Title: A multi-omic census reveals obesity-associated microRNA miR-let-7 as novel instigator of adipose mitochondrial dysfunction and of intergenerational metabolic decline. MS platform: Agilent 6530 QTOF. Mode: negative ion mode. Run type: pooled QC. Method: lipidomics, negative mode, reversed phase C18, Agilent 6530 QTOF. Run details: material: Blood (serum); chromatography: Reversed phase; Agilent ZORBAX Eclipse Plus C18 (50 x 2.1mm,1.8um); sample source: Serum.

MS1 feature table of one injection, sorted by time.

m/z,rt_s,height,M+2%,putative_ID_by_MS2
744.553,383,2.9e3,18,
774.543,383,3.2e4,-,
922.658,384,3.7e3,-,
780.635,384,1.5e4,16,
840.655,384,1.3e4,-,
895.631,384,3.3e3,-,
818.612,384,2.4e3,-,
750.543,386,2.5e4,-,
833.551,386,2.6e3,-,
728.559,386,6.6e3,15,
832.548,386,4.7e3,-,
817.649,386,3.9e3,-,
858.564,387,4.6e3,-,
816.647,387,8.7e3,-,
776.558,387,2.7e4,-,
752.559,389,1.8e4,-,
624.556,389,4.4e3,-,
834.562,390,3.4e3,-,
239.096,390,2.7e3,-,
872.639,390,1.1e4,-,
621.474,392,3.3e3,-,
842.670,392,1.2e4,24,
897.645,393,3.6e3,-,
896.641,394,6.2e3,-,
605.478,395,1.3e4,-,
606.481,396,5.6e3,-,
920.640,396,3.0e3,-,
845.675,396,3.0e4,18,
806.650,397,8.4e3,19,
1009.679,397,2.4e3,-,
866.671,397,6.7e3,26,
778.574,397,5.6e3,-,C45H82NO7P [M-H]-
927.678,397,6.0e3,22,
239.082,400,2.4e3,-,
800.660,400,1.2e4,16,
768.635,400,7.4e3,17,
828.658,400,6.3e3,-,
201.035,400,3.7e3,-,
871.690,401,3.5e4,-,
882.637,401,2.9e3,22,
